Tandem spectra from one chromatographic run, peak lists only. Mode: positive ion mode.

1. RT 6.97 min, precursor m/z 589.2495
105.979 [563] 109.023 [563] 149.087 [474] 216.979 [512] 224.877 [474] 274.156 [691] 290.812 [563] 316.201 [512] 371.163 [999] 386.213 [641] 412.907 [589] 433.198 [627] 506.328 [538] 516.473 [614]

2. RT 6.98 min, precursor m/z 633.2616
122.096 [886] 133.091 [961] 184.888 [999] 226.951 [603] 285.179 [754] 311.287 [565] 359.145 [754] 371.171 [678] 371.220 [678] 451.138 [641] 537.392 [641] 570.283 [697] 571.372 [584] 630.361 [942]

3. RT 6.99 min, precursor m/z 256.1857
117.103 [826] 120.955 [327] 126.958 [826] 142.128 [711] 163.846 [864] 165.028 [999] 169.939 [577] 180.086 [845] 187.964 [692] 241.171 [845] 254.244 [672]

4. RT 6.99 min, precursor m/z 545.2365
117.910 [565] 184.885 [552] 196.124 [710] 229.126 [947] 349.167 [999] 370.270 [473] 410.335 [710] 412.337 [526] 417.189 [736] 448.256 [592] 481.250 [539] 485.354 [513] 512.347 [605] 543.377 [670]

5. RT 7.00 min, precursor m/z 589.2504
135.004 [704] 139.081 [721] 146.087 [737] 184.885 [769] 294.862 [622] 310.326 [999] 375.277 [655] 385.165 [639] 455.244 [721] 461.038 [753] 535.281 [704] 554.373 [885] 555.348 [721] 562.420 [688]

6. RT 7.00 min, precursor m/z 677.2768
146.923 [781] 175.179 [679] 204.063 [666] 204.217 [512] 231.003 [615] 252.894 [500] 259.931 [628] 371.158 [999] 469.762 [564] 537.384 [896] 538.412 [525] 561.066 [538] 576.488 [564] 623.822 [576]

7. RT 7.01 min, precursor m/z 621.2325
111.119 [856] 177.170 [642] 188.095 [714] 240.958 [942] 283.933 [599] 284.940 [556] 314.170 [642] 379.038 [871] 411.140 [571] 537.393 [999] 617.302 [585] 618.371 [585] 619.356 [599] 619.403 [785]

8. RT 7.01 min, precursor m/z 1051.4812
537.392 [999] 538.395 [348] 539.394 [132]

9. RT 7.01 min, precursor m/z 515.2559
104.999 [485] 115.018 [567] 124.006 [298] 129.047 [343] 143.015 [999] 144.024 [418] 161.026 [350] 177.088 [306] 184.887 [388] 226.953 [395] 261.116 [425] 362.828 [276] 459.236 [306] 513.406 [298]

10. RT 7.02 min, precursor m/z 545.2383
169.058 [999] 174.971 [819] 235.154 [770] 267.269 [508] 318.836 [524] 343.216 [524] 403.030 [475] 412.871 [770] 426.834 [639] 461.319 [590] 504.892 [786] 511.316 [688] 540.510 [557] 543.318 [524]

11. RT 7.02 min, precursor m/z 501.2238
107.043 [999] 122.063 [717] 155.061 [956] 182.890 [674] 252.872 [760] 279.776 [847] 325.111 [977] 333.286 [739] 399.232 [935] 463.176 [999] 470.008 [760] 470.534 [956] 489.167 [652] 499.264 [695]

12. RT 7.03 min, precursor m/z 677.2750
216.981 [516] 284.826 [516] 311.304 [426] 328.190 [426] 345.239 [438] 346.788 [483] 367.243 [426] 502.248 [415] 537.376 [999] 537.412 [685] 628.593 [415] 641.003 [460] 650.293 [516] 653.892 [426]

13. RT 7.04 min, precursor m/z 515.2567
104.995 [360] 115.020 [639] 128.950 [229] 133.031 [213] 140.888 [240] 143.017 [999] 145.011 [508] 179.139 [224] 211.071 [218] 226.947 [235] 265.862 [289] 354.011 [213] 371.270 [224] 513.276 [273]

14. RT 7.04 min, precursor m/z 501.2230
149.058 [697] 184.883 [886] 186.890 [735] 255.121 [528] 277.143 [641] 336.112 [641] 341.228 [716] 398.095 [848] 399.753 [716] 405.219 [566] 414.243 [697] 459.342 [754] 463.168 [641] 489.515 [999]

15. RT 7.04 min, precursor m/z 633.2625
147.072 [912] 155.967 [999] 231.161 [955] 249.029 [825] 378.712 [803] 401.167 [977] 402.855 [955] 408.881 [955] 427.233 [912] 432.270 [738] 498.872 [977] 579.368 [934] 627.745 [738] 631.430 [934]

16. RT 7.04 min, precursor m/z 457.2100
107.967 [807] 114.981 [730] 125.930 [845] 129.070 [826] 140.139 [807] 147.060 [634] 149.051 [826] 184.890 [730] 188.043 [673] 242.954 [634] 244.928 [961] 295.193 [749] 392.397 [768] 410.759 [999]

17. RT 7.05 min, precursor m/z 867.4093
158.961 [73] 320.861 [69] 323.881 [63] 332.916 [60] 337.902 [60] 371.143 [63] 374.949 [60] 533.624 [78] 537.392 [999] 538.387 [340] 539.398 [137] 638.878 [61] 653.073 [66] 742.350 [64]

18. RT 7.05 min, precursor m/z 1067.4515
211.025 [464] 242.924 [424] 265.969 [555] 313.179 [424] 353.256 [454] 421.189 [404] 464.763 [424] 537.401 [868] 553.359 [908] 554.363 [757] 555.358 [999] 556.348 [424] 679.405 [414] 918.841 [424]

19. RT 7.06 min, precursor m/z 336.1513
108.083 [48] 109.103 [38] 110.097 [85] 119.083 [40] 136.113 [42] 137.097 [60] 150.092 [246] 152.106 [127] 180.069 [36] 194.081 [139] 195.090 [245] 196.091 [40] 224.128 [999] 225.132 [188]

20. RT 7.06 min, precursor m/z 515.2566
105.000 [123] 120.011 [165] 131.149 [156] 143.015 [999] 144.016 [132] 149.095 [156] 161.024 [193] 163.113 [141] 234.114 [126] 239.998 [129] 248.731 [178] 258.073 [126] 287.003 [120] 293.964 [156]

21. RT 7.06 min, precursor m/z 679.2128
129.052 [575] 200.860 [445] 301.180 [500] 320.302 [564] 326.185 [467] 395.293 [467] 432.825 [564] 537.389 [825] 539.362 [445] 618.435 [489] 638.814 [434] 664.726 [543] 677.435 [500] 677.482 [999]

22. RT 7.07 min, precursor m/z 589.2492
128.954 [405] 163.113 [478] 184.892 [536] 222.142 [637] 267.282 [449] 309.208 [521] 363.211 [594] 393.218 [492] 408.930 [521] 463.524 [492] 506.718 [420] 529.055 [999] 574.702 [666] 587.444 [434]

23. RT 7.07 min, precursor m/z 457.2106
111.077 [509] 161.089 [581] 174.992 [563] 185.175 [454] 211.088 [527] 236.028 [727] 242.961 [636] 251.248 [490] 313.144 [400] 313.320 [636] 367.174 [999] 432.333 [817]

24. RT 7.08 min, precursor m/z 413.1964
95.083 [719] 125.114 [684] 154.037 [999] 194.131 [824] 201.968 [684] 229.189 [964] 241.796 [666] 255.990 [596] 286.356 [561] 338.184 [631] 371.143 [719] 390.244 [578] 395.245 [806] 411.324 [596]

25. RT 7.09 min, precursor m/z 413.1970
102.063 [599] 103.057 [919] 119.082 [999] 121.097 [739] 224.113 [659] 228.199 [819] 241.097 [819] 246.738 [559] 304.047 [579] 327.070 [659] 335.313 [739] 371.197 [719] 396.283 [699] 401.749 [559]

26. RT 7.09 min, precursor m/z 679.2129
158.961 [541] 312.289 [638] 341.170 [569] 343.129 [555] 416.775 [513] 470.159 [624] 591.382 [611] 593.421 [582] 612.919 [624] 619.990 [596] 637.597 [611] 667.947 [541] 676.270 [694] 677.471 [999]

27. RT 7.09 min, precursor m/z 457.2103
184.885 [530] 235.139 [938] 252.872 [510] 277.705 [102] 280.103 [102] 282.784 [102] 284.849 [999] 295.204 [958] 301.139 [815] 328.088 [122] 337.335 [652] 359.836 [102] 413.166 [632] 449.820 [571]

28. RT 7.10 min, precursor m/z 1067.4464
175.094 [264] 288.999 [358] 427.220 [258] 500.755 [258] 504.132 [308] 537.402 [628] 553.249 [999] 553.369 [974] 554.255 [320] 554.374 [377] 555.266 [327] 555.383 [314] 639.709 [270] 877.179 [333]

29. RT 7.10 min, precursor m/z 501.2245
149.060 [773] 158.966 [754] 223.054 [886] 247.123 [999] 252.878 [810] 282.918 [923] 287.141 [678] 303.138 [716] 331.178 [961] 353.132 [641] 360.160 [697] 442.895 [622] 461.379 [697] 473.908 [886]

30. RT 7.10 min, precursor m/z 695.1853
285.229 [404] 288.921 [372] 346.788 [414] 361.961 [521] 442.874 [383] 463.241 [457] 584.106 [425] 600.853 [425] 691.459 [446] 691.471 [723] 692.437 [414] 692.481 [999] 693.358 [425] 693.476 [584]

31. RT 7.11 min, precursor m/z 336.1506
109.101 [95] 137.098 [86] 150.090 [271] 152.107 [164] 154.056 [82] 164.928 [82] 178.974 [84] 194.080 [318] 195.087 [254] 196.101 [90] 224.128 [999] 224.161 [93] 225.129 [224] 227.088 [97]

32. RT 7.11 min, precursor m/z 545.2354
189.950 [720] 193.051 [979] 211.062 [720] 218.997 [759] 249.921 [659] 259.046 [679] 295.703 [959] 306.976 [620] 376.040 [819] 463.189 [839] 472.194 [659] 479.287 [700] 512.829 [999] 528.762 [659]

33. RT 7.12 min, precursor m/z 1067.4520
132.988 [81] 265.969 [85] 371.146 [90] 477.050 [85] 537.390 [127] 538.405 [108] 553.253 [999] 553.361 [204] 554.259 [348] 554.376 [188] 555.254 [117] 556.383 [85] 594.818 [104] 718.378 [85]

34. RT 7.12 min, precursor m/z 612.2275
161.134 [649] 223.086 [633] 271.139 [666] 291.060 [766] 309.142 [732] 345.247 [999] 346.816 [649] 371.159 [633] 413.255 [683] 503.345 [683] 564.371 [699] 571.352 [649] 577.386 [916] 609.349 [666]

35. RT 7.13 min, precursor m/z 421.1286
97.061 [595] 111.121 [730] 149.017 [788] 151.121 [826] 153.052 [749] 170.997 [538] 198.131 [749] 250.107 [749] 299.183 [999] 305.182 [557] 309.128 [730] 310.136 [730] 419.281 [634] 419.314 [634]

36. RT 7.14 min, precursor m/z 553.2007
111.043 [557] 115.967 [639] 149.022 [704] 154.130 [786] 211.948 [524] 299.170 [655] 313.165 [574] 326.127 [999] 396.171 [803] 421.243 [557] 425.248 [852] 436.971 [737] 467.650 [655] 522.929 [557]

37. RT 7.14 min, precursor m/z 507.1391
106.072 [568] 109.064 [676] 120.903 [627] 135.124 [529] 151.079 [999] 153.092 [764] 158.961 [509] 179.066 [920] 184.933 [460] 335.151 [480] 335.182 [490] 429.300 [519] 439.250 [509] 505.327 [989]

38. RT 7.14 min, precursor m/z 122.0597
106.066 [511] 107.070 [999] 107.090 [488]

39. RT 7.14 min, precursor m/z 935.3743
197.090 [47] 310.147 [48] 326.159 [49] 419.367 [54] 421.254 [999] 422.253 [257] 424.263 [49] 531.869 [49] 532.347 [48] 537.385 [216] 538.399 [115] 539.389 [51] 539.470 [54] 933.395 [53]

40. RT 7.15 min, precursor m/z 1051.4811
537.393 [999] 538.396 [343] 539.395 [104]

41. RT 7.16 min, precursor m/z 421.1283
126.067 [173] 135.046 [209] 152.996 [182] 153.049 [999] 170.971 [191] 171.067 [236] 172.144 [200] 204.177 [186] 218.117 [191] 225.104 [168] 227.127 [173] 309.131 [209] 331.146 [168] 372.199 [218]

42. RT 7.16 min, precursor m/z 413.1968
113.011 [416] 140.043 [594] 153.062 [380] 166.167 [333] 173.017 [357] 245.037 [690] 257.000 [404] 301.978 [369] 325.804 [392] 327.185 [428] 329.049 [511] 341.762 [475] 396.425 [999] 397.408 [345]

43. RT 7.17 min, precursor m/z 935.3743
180.982 [53] 201.069 [51] 265.963 [53] 309.119 [61] 315.879 [52] 361.230 [71] 421.255 [999] 422.258 [174] 423.260 [107] 534.337 [66] 534.945 [55] 537.384 [151] 538.405 [158] 539.403 [80]

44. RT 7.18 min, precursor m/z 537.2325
96.097 [489] 228.094 [500] 234.989 [459] 334.236 [531] 348.254 [479] 369.205 [785] 370.209 [500] 422.209 [469] 439.051 [479] 447.309 [489] 453.764 [449] 457.758 [469] 534.673 [489] 535.336 [999]

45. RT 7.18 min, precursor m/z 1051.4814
537.394 [999] 538.398 [322] 539.395 [116]

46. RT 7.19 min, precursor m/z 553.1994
128.124 [365] 137.868 [403] 166.122 [442] 184.891 [442] 253.104 [384] 298.341 [432] 300.352 [355] 310.817 [336] 316.828 [394] 321.929 [327] 373.156 [384] 508.818 [577] 550.633 [999] 551.641 [528]

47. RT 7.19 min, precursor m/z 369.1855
184.885 [469] 213.117 [681] 283.270 [651] 305.239 [484] 307.105 [393] 324.308 [999] 326.307 [590] 341.659 [560] 341.880 [757] 367.282 [439]

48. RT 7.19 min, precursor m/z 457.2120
103.966 [102] 193.040 [265] 213.132 [999] 217.140 [877] 258.957 [591] 313.277 [958] 317.374 [102] 339.155 [917] 371.156 [693] 399.399 [877] 454.514 [693] 455.189 [510] 457.213 [530]

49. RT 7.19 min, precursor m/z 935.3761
153.054 [154] 154.053 [48] 171.066 [122] 189.073 [38] 227.126 [63] 309.128 [107] 420.754 [44] 421.254 [999] 422.257 [293] 423.262 [96] 424.275 [41] 444.170 [36] 537.391 [180] 538.398 [77]

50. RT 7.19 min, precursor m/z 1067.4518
227.959 [227] 235.102 [237] 242.849 [232] 346.792 [217] 349.819 [227] 383.885 [217] 500.332 [212] 537.407 [212] 538.388 [293] 552.305 [212] 553.246 [353] 553.359 [999] 554.368 [580] 557.363 [262]

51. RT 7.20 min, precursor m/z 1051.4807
537.394 [999] 538.396 [277] 539.397 [117] 540.397 [32]

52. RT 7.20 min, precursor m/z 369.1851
163.121 [672] 165.171 [705] 184.883 [606] 186.991 [721] 191.179 [590] 205.870 [508] 216.095 [541] 217.099 [524] 234.054 [999] 315.152 [606] 324.312 [606] 357.771 [819] 366.417 [557] 367.000 [639]

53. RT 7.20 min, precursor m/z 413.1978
97.064 [535] 153.053 [750] 191.806 [464] 237.002 [500] 327.852 [999] 348.834 [678] 366.405 [928] 367.412 [589] 372.158 [750] 391.181 [535] 394.431 [964] 396.418 [821] 407.089 [553]

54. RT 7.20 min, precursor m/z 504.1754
110.066 [494] 133.064 [473] 135.016 [684] 154.005 [473] 169.002 [494] 169.095 [484] 181.127 [473] 197.077 [494] 226.168 [684] 236.123 [484] 240.128 [473] 444.322 [515] 501.375 [694] 502.372 [999]

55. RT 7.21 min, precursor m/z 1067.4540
372.899 [331] 421.271 [274] 468.740 [331] 487.106 [359] 505.153 [408] 537.376 [605] 549.768 [366] 552.380 [310] 553.291 [289] 553.370 [999] 554.366 [985] 555.363 [633] 708.228 [274] 842.724 [274]

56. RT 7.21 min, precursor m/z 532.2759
130.158 [932] 143.015 [866] 163.020 [755] 165.138 [733] 184.888 [955] 209.084 [932] 216.923 [644] 275.116 [755] 280.350 [755] 382.374 [755] 472.044 [666] 498.385 [733] 521.649 [866] 529.368 [999]

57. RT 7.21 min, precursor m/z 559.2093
130.160 [811] 200.957 [679] 215.089 [886] 223.158 [716] 224.126 [792] 242.843 [999] 276.127 [829] 289.779 [736] 334.211 [811] 361.242 [849] 372.108 [660] 421.257 [660] 543.385 [829] 557.556 [660]

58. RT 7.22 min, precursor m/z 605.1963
162.905 [342] 226.941 [351] 240.103 [342] 410.373 [369] 431.796 [477] 443.328 [351] 537.402 [999] 538.408 [972] 540.396 [432] 541.544 [414] 549.344 [360] 601.874 [459] 603.410 [819] 603.462 [522]

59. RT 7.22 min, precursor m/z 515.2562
105.001 [236] 106.022 [107] 115.022 [307] 116.023 [90] 119.015 [93] 133.031 [139] 143.016 [999] 144.020 [280] 145.014 [103] 152.040 [107] 161.023 [336] 161.064 [109] 163.073 [116] 460.274 [93]

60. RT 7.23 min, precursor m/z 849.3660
335.217 [78] 537.394 [999] 538.395 [471] 539.398 [135]

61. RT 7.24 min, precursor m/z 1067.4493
150.134 [168] 226.950 [168] 252.885 [164] 256.213 [194] 313.180 [164] 354.664 [183] 442.825 [220] 537.391 [339] 553.265 [239] 553.369 [999] 554.375 [384] 554.440 [220] 555.374 [391] 620.963 [209]

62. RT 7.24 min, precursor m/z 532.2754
119.028 [440] 123.935 [516] 133.096 [408] 139.058 [398] 143.017 [999] 144.018 [408] 145.009 [430] 216.987 [505] 245.135 [677] 310.130 [430] 315.177 [548] 335.292 [462] 385.175 [419] 530.266 [430]

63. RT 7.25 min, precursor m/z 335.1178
120.878 [73] 123.030 [358] 128.950 [312] 140.034 [477] 168.028 [999] 180.950 [376] 182.106 [238] 184.044 [412] 190.961 [578] 191.074 [92] 195.089 [394] 241.270 [321] 332.310 [486]

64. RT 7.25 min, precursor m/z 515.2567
105.004 [106] 106.002 [193] 115.018 [276] 117.011 [106] 119.016 [230] 133.030 [137] 134.032 [172] 143.015 [999] 143.048 [100] 144.017 [120] 161.028 [106] 209.086 [89] 301.208 [104] 513.276 [97]

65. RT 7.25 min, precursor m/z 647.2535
96.041 [124] 118.998 [105] 195.031 [115] 226.944 [112] 261.149 [134] 266.145 [103] 273.139 [117] 279.155 [105] 335.221 [999] 336.220 [205] 391.350 [108] 392.299 [136] 537.386 [105] 592.356 [120]

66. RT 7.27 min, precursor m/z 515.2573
104.998 [242] 106.952 [119] 106.991 [100] 115.022 [583] 133.032 [508] 135.028 [136] 143.017 [999] 144.014 [268] 145.022 [96] 147.084 [96] 161.032 [370] 193.054 [142] 249.145 [96] 515.262 [161]

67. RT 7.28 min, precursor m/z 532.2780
115.030 [415] 136.042 [445] 143.015 [999] 144.016 [445] 145.011 [366] 146.053 [425] 163.075 [475] 183.071 [761] 219.159 [425] 254.248 [514] 355.826 [485] 420.178 [356] 515.393 [366] 529.389 [386]

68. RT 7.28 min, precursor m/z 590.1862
149.980 [999] 176.123 [699] 179.107 [749] 189.128 [749] 216.126 [932] 262.150 [683] 274.977 [699] 278.141 [699] 279.131 [866] 310.307 [866] 323.180 [716] 358.199 [733] 525.262 [699] 587.275 [766]

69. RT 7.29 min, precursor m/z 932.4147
163.910 [92] 221.055 [120] 229.997 [104] 259.113 [106] 306.157 [233] 373.275 [122] 416.282 [128] 418.291 [923] 419.296 [481] 421.249 [197] 422.303 [126] 537.395 [999] 538.393 [357] 539.390 [180]

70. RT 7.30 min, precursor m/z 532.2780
143.016 [999] 144.023 [314] 145.013 [226] 216.138 [283] 267.178 [258] 281.040 [251] 288.215 [220] 365.658 [327] 369.202 [270] 380.197 [283] 436.231 [289] 441.840 [232] 529.366 [264] 530.388 [245]

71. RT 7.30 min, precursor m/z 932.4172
134.997 [102] 397.440 [106] 415.180 [150] 416.268 [220] 417.271 [185] 418.291 [999] 419.295 [250] 421.252 [361] 430.914 [102] 475.317 [106] 537.388 [553] 538.396 [356] 539.404 [116] 929.217 [109]

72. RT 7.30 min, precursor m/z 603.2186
99.078 [207] 164.987 [216] 179.002 [336] 193.093 [207] 205.134 [318] 250.844 [258] 280.209 [267] 325.206 [465] 346.051 [267] 361.213 [318] 438.337 [226] 491.283 [327] 537.390 [999] 538.394 [285]

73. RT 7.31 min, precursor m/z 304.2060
123.877 [255] 162.942 [455] 166.106 [400] 172.084 [377] 212.237 [999] 213.237 [655] 222.988 [611] 223.009 [233] 230.251 [222] 252.967 [233] 289.158 [266] 302.186 [311]

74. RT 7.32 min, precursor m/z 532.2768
104.997 [320] 113.064 [484] 133.121 [320] 143.013 [999] 144.020 [320] 145.006 [336] 190.919 [382] 195.008 [343] 249.252 [312] 285.266 [351] 343.132 [320] 459.428 [375] 478.220 [492] 529.504 [406]

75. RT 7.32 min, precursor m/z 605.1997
154.125 [261] 223.141 [732] 252.121 [278] 253.053 [250] 335.273 [363] 378.917 [250] 385.157 [278] 537.393 [999] 538.393 [760] 539.415 [494] 544.386 [307] 569.874 [250] 603.393 [851] 603.430 [851]

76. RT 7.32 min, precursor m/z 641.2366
121.014 [716] 138.985 [626] 147.120 [671] 152.995 [686] 173.078 [731] 193.117 [656] 289.195 [701] 308.124 [746] 392.309 [701] 416.462 [686] 430.282 [626] 586.070 [641] 606.394 [999] 607.388 [671]

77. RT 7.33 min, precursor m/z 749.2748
134.099 [573] 197.965 [704] 236.015 [606] 259.908 [655] 297.901 [655] 341.964 [999] 342.295 [639] 456.850 [671] 537.390 [950] 537.406 [606] 537.418 [639] 539.394 [639] 619.133 [753] 680.443 [671]

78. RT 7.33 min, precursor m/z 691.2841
141.055 [742] 280.899 [681] 301.152 [651] 332.872 [878] 350.191 [712] 351.234 [636] 475.313 [772] 495.309 [742] 537.387 [999] 538.395 [681] 539.387 [681] 611.284 [651] 666.446 [681] 689.431 [712]

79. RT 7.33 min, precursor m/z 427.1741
145.899 [253] 222.792 [306] 250.734 [599] 257.108 [813] 295.802 [320] 298.368 [213] 311.296 [999] 373.998 [440] 385.177 [440] 425.289 [613] 425.379 [453]

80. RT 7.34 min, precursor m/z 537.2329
170.984 [260] 217.116 [286] 224.066 [245] 266.998 [458] 285.008 [427] 312.215 [265] 369.200 [999] 406.213 [286] 443.901 [271] 448.096 [260] 485.862 [245] 513.618 [245] 531.273 [291] 537.237 [245]

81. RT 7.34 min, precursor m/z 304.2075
164.925 [436] 212.239 [999] 213.240 [500] 251.279 [53]

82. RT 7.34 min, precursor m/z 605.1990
197.015 [169] 205.085 [144] 206.124 [132] 246.160 [164] 434.230 [135] 470.780 [144] 486.881 [152] 536.405 [169] 537.396 [999] 538.392 [212] 539.394 [235] 559.352 [141] 574.315 [161] 603.441 [614]

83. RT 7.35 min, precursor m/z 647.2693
115.845 [585] 120.988 [609] 121.014 [999] 138.008 [500] 153.008 [475] 154.012 [670] 184.887 [560] 286.157 [463] 345.240 [500] 532.232 [500] 537.416 [475] 561.408 [463] 610.876 [694] 644.419 [487]

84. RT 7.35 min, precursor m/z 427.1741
158.959 [979] 179.014 [673] 194.089 [999] 221.748 [958] 226.944 [795] 289.788 [979] 311.287 [734] 324.318 [530] 386.318 [245] 413.211 [367] 425.207 [693]

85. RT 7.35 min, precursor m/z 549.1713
161.114 [483] 207.070 [539] 209.046 [483] 223.098 [516] 225.071 [516] 265.063 [516] 266.070 [516] 294.155 [539] 298.349 [763] 377.193 [494] 421.493 [572] 437.246 [999] 485.297 [516] 546.388 [516]

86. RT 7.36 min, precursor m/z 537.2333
121.067 [288] 125.094 [282] 132.991 [339] 295.019 [282] 296.878 [282] 305.148 [282] 328.100 [320] 340.722 [333] 369.205 [999] 370.203 [288] 375.231 [288] 389.117 [288] 413.486 [301] 474.745 [308]

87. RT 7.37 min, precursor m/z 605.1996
195.999 [192] 246.145 [317] 274.150 [272] 292.152 [227] 293.176 [189] 430.222 [186] 521.396 [183] 537.393 [778] 538.385 [282] 539.395 [394] 542.338 [301] 565.105 [247] 602.365 [298] 603.445 [999]

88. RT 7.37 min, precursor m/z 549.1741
120.973 [867] 186.942 [779] 192.096 [676] 198.125 [852] 207.065 [837] 276.156 [837] 294.169 [735] 334.126 [955] 343.213 [661] 377.180 [999] 392.918 [720] 471.416 [676] 487.211 [690] 529.330 [646]

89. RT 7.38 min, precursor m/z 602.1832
158.059 [206] 162.141 [202] 201.125 [213] 205.083 [221] 230.009 [206] 246.146 [449] 274.142 [494] 292.149 [501] 430.207 [393] 537.395 [999] 537.448 [213] 538.401 [699] 542.339 [378] 543.349 [404]

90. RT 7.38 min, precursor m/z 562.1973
177.075 [352] 214.963 [407] 226.959 [370] 235.087 [398] 281.307 [342] 318.247 [296] 331.211 [426] 333.163 [287] 371.167 [342] 445.005 [352] 463.473 [352] 481.372 [509] 559.418 [999] 560.423 [407]

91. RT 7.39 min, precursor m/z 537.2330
228.088 [298] 318.226 [390] 369.205 [999] 370.209 [331] 370.450 [364] 371.224 [318] 403.155 [291] 419.326 [470] 447.405 [324] 456.898 [291] 462.710 [298] 505.608 [291] 533.988 [291] 535.305 [351]

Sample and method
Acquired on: maXis
This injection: run type: standard; method: Bruker maXis qTOF, positive ESI, C18 reversed phase LC-MS/MS; material: natural product library compound MLS001158986
Title: NIH Natural Products Library
Accession: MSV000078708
